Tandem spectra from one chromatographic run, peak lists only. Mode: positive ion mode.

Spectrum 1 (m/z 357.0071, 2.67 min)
176.992  84; 181.073  222; 182.024  479; 198.052  815; 221.243  42; 239.079  139; 247.092  160; 253.131  167; 261.021  315; 262.025  581; 263.015  329; 267.009  70; 274.097  77; 275.927  46; 287.038  48; 296.986  245; 311.004  235; 313.096  147; 330.900  51; 357.008  1000

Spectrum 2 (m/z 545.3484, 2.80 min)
333.219  75; 392.345  49; 410.204  40; 439.445  43; 445.703  38; 457.302  54; 482.547  67; 483.569  100; 485.447  70; 489.270  50; 500.282  65; 501.394  119; 509.482  59; 510.261  67; 523.227  43; 526.713  129; 527.471  1000; 528.511  261; 532.976  45; 534.429  44; 536.247  140; 536.952  160

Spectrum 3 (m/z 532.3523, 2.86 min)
319.109  42; 375.172  1000; 431.233  904; 487.297  331; 532.354  58

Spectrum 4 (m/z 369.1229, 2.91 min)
115.959  36; 159.987  333; 160.982  247; 161.948  1000; 208.025  199; 209.020  49; 210.035  46; 233.128  21; 234.033  53; 336.158  32; 337.125  222; 351.169  28

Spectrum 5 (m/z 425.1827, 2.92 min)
258.214  52; 259.198  122; 260.279  28; 302.221  77; 303.204  157; 304.218  59; 367.168  1000; 405.368  21; 406.271  460; 407.288  340; 408.403  41

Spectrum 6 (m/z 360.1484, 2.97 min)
123.117  94; 201.091  79; 222.004  76; 241.257  129; 263.249  157; 283.245  77; 285.311  145; 289.109  77; 296.202  98; 297.203  161; 298.156  69; 300.149  86; 301.096  79; 314.247  157; 315.187  225; 316.264  125; 324.234  218; 325.201  451; 341.216  111; 342.229  1000; 343.292  781; 344.225  91

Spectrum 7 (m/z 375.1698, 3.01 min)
263.046  1000; 319.109  917; 375.172  229

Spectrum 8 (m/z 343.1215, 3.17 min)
143.015  91; 171.067  41; 181.119  79; 199.192  66; 211.088  69; 236.194  73; 240.266  829; 243.097  1000; 255.126  161; 269.279  115; 283.283  70; 285.202  77; 298.246  124; 299.282  95; 300.244  39; 301.304  68; 307.182  137; 308.248  68; 313.184  121; 315.278  92; 325.286  803; 326.237  365

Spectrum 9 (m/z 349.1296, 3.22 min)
169.068  200; 187.079  204; 331.121  12; 349.132  1000

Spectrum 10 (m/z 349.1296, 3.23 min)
168.987  1000; 187.035  700; 283.111  27; 289.120  54; 291.159  26; 331.201  145; 340.804  22

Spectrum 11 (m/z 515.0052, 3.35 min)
195.098  124; 251.274  179; 293.300  150; 311.269  203; 349.144  146; 383.322  521; 385.315  186; 414.247  128; 427.343  366; 433.117  1000; 438.314  214; 440.186  188; 441.359  695; 455.394  501; 457.309  134; 467.219  154; 470.999  412; 479.544  129; 483.500  323; 493.338  185; 497.425  526; 498.378  378

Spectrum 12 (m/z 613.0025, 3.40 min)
355.064  447; 357.125  743; 358.138  385; 460.002  292; 474.433  232; 482.131  304; 497.079  418; 523.057  303; 524.229  308; 528.089  284; 531.258  226; 537.351  247; 553.218  351; 555.952  418; 569.219  376; 581.351  237; 582.095  236; 590.863  345; 594.872  688; 595.657  1000; 596.464  375; 604.442  235

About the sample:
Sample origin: Homo sapiens
MS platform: LTQ Orbitrap Velos
Sample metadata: method: lipidomics, positive mode; treatment: MERS-CoV delta16 mutant infection; time: 3 hours; material: Calu-3 2B4 cells
Project: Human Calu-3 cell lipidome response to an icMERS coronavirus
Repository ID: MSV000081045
